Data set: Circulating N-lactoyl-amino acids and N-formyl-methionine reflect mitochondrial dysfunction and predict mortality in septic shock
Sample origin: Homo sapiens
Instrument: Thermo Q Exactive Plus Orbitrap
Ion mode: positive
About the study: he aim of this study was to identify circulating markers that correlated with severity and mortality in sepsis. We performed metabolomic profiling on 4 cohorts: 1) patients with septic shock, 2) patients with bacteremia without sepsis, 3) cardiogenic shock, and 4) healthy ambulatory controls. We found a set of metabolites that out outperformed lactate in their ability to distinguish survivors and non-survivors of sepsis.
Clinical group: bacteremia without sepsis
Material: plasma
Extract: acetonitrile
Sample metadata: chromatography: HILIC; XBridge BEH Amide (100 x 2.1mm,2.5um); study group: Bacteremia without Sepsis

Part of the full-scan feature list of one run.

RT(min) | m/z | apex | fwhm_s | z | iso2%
6.37 | 271.090 | 7.6e4 | 7 | - | -
6.37 | 197.053 | 7.5e4 | 6 | - | -
6.37 | 375.139 | 6.2e4 | 7 | - | -
6.37 | 144.066 | 5.9e4 | 18 | - | -
6.37 | 330.098 | 4.9e4 | 7 | - | -
6.37 | 187.144 | 3.3e4 | 6 | - | -
6.39 | 376.142 | 7.6e5 | 11 | - | -
6.39 | 165.051 | 2.8e5 | 10 | - | -
6.39 | 98.060 | 5.2e4 | 17 | - | -
6.39 | 264.090 | 5.1e4 | 7 | - | -
6.39 | 375.129 | 3.9e4 | 6 | - | -
6.39 | 179.056 | 3.2e4 | 9 | - | -
6.41 | 263.124 | 2.4e5 | 7 | - | -
6.41 | 157.074 | 1.3e5 | 13 | - | -
6.41 | 180.898 | 7.3e4 | 5 | - | -
6.41 | 126.103 | 5.9e4 | 18 | - | -
6.41 | 532.214 | 3.2e4 | 7 | - | -
6.43 | 157.080 | 8.8e5 | 13 | 1 | -
6.43 | 257.074 | 5.7e5 | 11 | 1 | -
6.43 | 392.116 | 2.6e5 | 10 | - | -
6.43 | 204.123 | 2.0e5 | 18 | - | -
6.43 | 257.062 | 1.8e5 | 7 | - | -
6.43 | 146.118 | 1.8e5 | 18 | - | -
6.43 | 359.124 | 1.6e5 | 12 | - | -
6.43 | 395.117 | 1.4e5 | 10 | - | -
6.43 | 163.116 | 1.3e5 | 18 | - | -
6.43 | 250.892 | 1.0e5 | 7 | - | -
6.43 | 171.090 | 8.5e4 | 13 | - | -
6.43 | 430.161 | 8.4e4 | 10 | - | -
6.43 | 279.044 | 7.7e4 | 6 | - | -
6.43 | 145.134 | 6.7e4 | 12 | - | -
6.43 | 780.551 | 6.1e4 | 10 | - | -
6.43 | 229.155 | 5.3e4 | 17 | - | -
6.43 | 93.045 | 5.0e4 | 17 | - | -
6.43 | 501.198 | 4.8e4 | 7 | - | -
6.43 | 298.088 | 4.1e4 | 6 | - | -
6.43 | 380.900 | 3.7e4 | 6 | - | -
6.43 | 76.076 | 3.5e4 | 15 | - | -
6.43 | 118.069 | 3.5e4 | 16 | - | -
6.43 | 572.236 | 3.2e4 | 7 | - | -
6.43 | 334.137 | 3.0e4 | 7 | - | -
6.43 | 96.056 | 2.9e4 | 15 | - | -
6.43 | 207.142 | 2.9e4 | 15 | - | -
6.45 | 279.056 | 2.1e5 | 7 | - | -
6.45 | 337.153 | 1.3e5 | 11 | - | -
6.45 | 301.038 | 1.1e5 | 7 | - | -
6.45 | 399.127 | 9.2e4 | 9 | - | -
6.45 | 323.020 | 8.4e4 | 5 | - | -
6.45 | 191.066 | 7.8e4 | 11 | - | -
6.45 | 285.119 | 6.2e4 | 14 | - | -
6.45 | 424.864 | 4.8e4 | 5 | - | -
6.45 | 98.071 | 4.7e4 | 18 | - | -
6.45 | 232.129 | 4.3e4 | 7 | - | -
6.45 | 115.087 | 3.9e4 | 18 | - | -
6.45 | 245.113 | 3.9e4 | 7 | - | -
6.45 | 275.072 | 3.4e4 | 5 | - | -
6.47 | 288.004 | 6.6e4 | 11 | - | -
6.47 | 184.920 | 6.4e4 | 9 | - | -
6.47 | 360.150 | 5.8e4 | 9 | - | -
6.47 | 290.884 | 5.1e4 | 9 | - | -
6.47 | 329.030 | 5.0e4 | 12 | - | -
6.47 | 89.042 | 4.2e4 | 11 | - | -
6.47 | 266.923 | 3.3e4 | 5 | - | -
6.47 | 309.986 | 3.2e4 | 6 | - | -
6.49 | 368.002 | 6.4e4 | 6 | - | -
6.49 | 144.102 | 5.0e4 | 20 | - | -
6.51 | 204.913 | 3.8e5 | 10 | - | -
6.51 | 246.924 | 3.8e5 | 10 | - | -
6.51 | 124.087 | 3.3e5 | 21 | 1 | -
6.51 | 147.113 | 3.3e5 | 21 | - | -
6.51 | 346.020 | 2.8e5 | 7 | - | -
6.51 | 365.203 | 1.9e5 | 6 | - | -
6.51 | 286.916 | 1.6e5 | 9 | - | -
6.51 | 371.187 | 1.5e5 | 12 | - | -
6.51 | 270.885 | 1.5e5 | 4 | - | -
6.51 | 145.097 | 1.3e5 | 7 | - | -
6.51 | 328.926 | 9.8e4 | 4 | - | -
6.51 | 310.877 | 9.1e4 | 9 | - | -
6.51 | 352.888 | 8.0e4 | 5 | - | -
6.51 | 342.016 | 7.2e4 | 5 | - | -
6.51 | 122.071 | 4.5e4 | 16 | - | -
6.51 | 141.066 | 3.6e4 | 15 | - | -
6.51 | 374.194 | 3.1e4 | 9 | - | -
6.53 | 320.034 | 4.3e5 | 11 | - | -
6.53 | 114.091 | 4.3e5 | 32 | 1 | -
6.53 | 132.065 | 3.4e5 | 4 | - | -
6.53 | 135.096 | 2.3e5 | 17 | - | -
6.53 | 298.101 | 1.9e5 | 5 | - | -
6.53 | 93.065 | 1.6e5 | 20 | - | -
6.53 | 109.060 | 1.3e5 | 20 | - | -
6.53 | 120.066 | 1.2e5 | 18 | - | -
6.53 | 213.087 | 1.2e5 | 5 | - | -
6.53 | 97.040 | 1.2e5 | 20 | - | -
6.53 | 371.223 | 1.1e5 | 6 | - | -
6.53 | 90.055 | 1.0e5 | 26 | - | -
6.53 | 166.916 | 9.9e4 | 9 | - | -
6.53 | 108.056 | 9.8e4 | 17 | - | -
6.53 | 137.071 | 8.8e4 | 17 | - | -
6.53 | 136.062 | 8.7e4 | 17 | - | -
6.53 | 448.783 | 8.2e4 | 6 | - | -
6.53 | 228.098 | 7.4e4 | 6 | - | -
6.53 | 478.980 | 7.3e4 | 9 | - | -
6.53 | 253.079 | 6.8e4 | 9 | - | -
6.53 | 99.067 | 6.3e4 | 15 | - | -
6.53 | 136.076 | 5.4e4 | 17 | - | -
6.53 | 172.072 | 5.3e4 | 20 | - | -
6.53 | 439.983 | 5.2e4 | 6 | - | -
6.53 | 500.962 | 5.0e4 | 7 | - | -
6.53 | 138.066 | 4.4e4 | 18 | - | -
6.53 | 348.070 | 4.3e4 | 15 | - | -
6.53 | 199.180 | 4.1e4 | 17 | - | -
6.53 | 151.070 | 4.0e4 | 12 | - | -
6.53 | 152.071 | 4.0e4 | 15 | - | -
6.53 | 122.060 | 4.0e4 | 16 | - | -
6.53 | 182.081 | 3.4e4 | 16 | - | -
6.53 | 131.118 | 3.3e4 | 15 | - | -
6.53 | 120.011 | 3.2e4 | 7 | - | -
6.53 | 76.039 | 3.2e4 | 15 | - | -
6.53 | 188.092 | 3.2e4 | 5 | - | -
6.55 | 84.044 | 7.7e5 | 20 | 1 | -
6.55 | 382.837 | 7.6e5 | 6 | - | -
6.55 | 284.870 | 6.1e5 | 7 | - | -
6.55 | 191.103 | 5.7e5 | 15 | 1 | -
6.55 | 116.071 | 5.1e5 | 18 | 1 | 4
6.55 | 102.055 | 3.9e5 | 7 | - | -
6.55 | 555.053 | 3.7e5 | 11 | 1 | 12
6.55 | 183.965 | 3.3e5 | 6 | - | -
6.55 | 217.082 | 3.0e5 | 5 | - | -
6.55 | 502.786 | 2.7e5 | 6 | - | -
6.55 | 137.983 | 2.5e5 | 6 | - | -
6.55 | 247.092 | 2.5e5 | 4 | - | -
6.55 | 435.016 | 2.3e5 | 6 | 1 | -
6.55 | 278.862 | 2.1e5 | 6 | - | -
6.55 | 148.060 | 2.0e5 | 10 | - | -
6.55 | 236.090 | 1.9e5 | 12 | - | -
6.55 | 205.082 | 1.8e5 | 5 | - | -
6.55 | 286.103 | 1.8e5 | 7 | - | -
6.55 | 264.884 | 1.8e5 | 6 | - | -
6.55 | 205.118 | 1.7e5 | 15 | - | -
6.55 | 144.934 | 1.7e5 | 6 | - | -
6.55 | 456.998 | 1.7e5 | 9 | 1 | -
6.55 | 524.768 | 1.6e5 | 6 | - | -
6.55 | 364.171 | 1.6e5 | 5 | - | -
6.55 | 158.912 | 1.5e5 | 7 | - | -
6.55 | 257.932 | 1.5e5 | 5 | - | -
6.55 | 240.906 | 1.5e5 | 6 | - | -
6.55 | 398.811 | 1.3e5 | 5 | - | -
6.55 | 231.098 | 1.3e5 | 7 | - | -
6.55 | 413.034 | 1.2e5 | 6 | - | -
6.55 | 758.569 | 1.2e5 | 10 | 1 | -
6.55 | 203.103 | 1.1e5 | 5 | - | -
6.55 | 100.076 | 1.1e5 | 22 | - | -
6.55 | 622.735 | 1.1e5 | 5 | - | -
6.55 | 133.061 | 1.0e5 | 20 | - | -
6.55 | 128.071 | 9.2e4 | 17 | - | -
6.55 | 375.187 | 8.9e4 | 6 | - | -
6.55 | 192.050 | 8.9e4 | 7 | - | -
6.55 | 497.094 | 8.7e4 | 5 | - | -
6.55 | 87.055 | 8.0e4 | 21 | - | -
6.55 | 256.300 | 7.9e4 | 20 | - | -
6.55 | 133.028 | 7.8e4 | 4 | - | -
6.55 | 106.050 | 7.3e4 | 17 | - | -
6.55 | 134.118 | 6.9e4 | 17 | - | -
6.55 | 546.750 | 6.7e4 | 6 | - | -
6.55 | 85.040 | 6.7e4 | 20 | - | -
6.55 | 96.044 | 6.4e4 | 18 | - | -
6.55 | 617.043 | 5.5e4 | 5 | - | -
6.55 | 324.149 | 5.1e4 | 17 | - | -
6.55 | 112.051 | 5.1e4 | 16 | - | -
6.55 | 214.090 | 4.7e4 | 10 | - | -
6.55 | 89.071 | 4.4e4 | 17 | - | -
6.55 | 311.124 | 4.4e4 | 6 | - | -
6.55 | 101.035 | 4.3e4 | 16 | - | -
6.55 | 194.102 | 4.1e4 | 9 | - | -
6.55 | 219.098 | 4.1e4 | 10 | - | -
6.55 | 126.055 | 4.0e4 | 18 | - | -
6.55 | 540.741 | 3.9e4 | 5 | - | -
6.55 | 168.096 | 3.8e4 | 16 | - | -
6.55 | 221.077 | 3.7e4 | 7 | - | -
6.55 | 332.145 | 3.6e4 | 14 | - | -
6.55 | 93.021 | 3.4e4 | 15 | - | -
6.55 | 238.092 | 3.4e4 | 6 | - | -
6.55 | 112.076 | 3.3e4 | 12 | - | -
6.55 | 88.022 | 3.3e4 | 14 | - | -
6.55 | 806.568 | 3.2e4 | 10 | - | -
6.55 | 122.096 | 3.2e4 | 17 | - | -
6.57 | 404.819 | 2.8e5 | 6 | - | -
6.57 | 74.096 | 2.4e5 | 25 | - | -
6.57 | 194.118 | 1.7e5 | 20 | 1 | -
6.57 | 125.071 | 1.6e5 | 21 | - | -
6.57 | 123.055 | 9.5e4 | 21 | - | -
6.57 | 153.158 | 8.9e4 | 20 | - | -
6.57 | 214.032 | 8.7e4 | 7 | - | -
6.57 | 144.982 | 7.6e4 | 14 | - | -
6.57 | 362.151 | 7.0e4 | 18 | - | -
6.57 | 337.142 | 6.6e4 | 10 | - | -
6.57 | 644.717 | 6.5e4 | 5 | - | -
6.57 | 115.050 | 6.2e4 | 17 | - | -
6.57 | 420.793 | 5.3e4 | 5 | - | -
6.57 | 89.035 | 5.2e4 | 9 | - | -
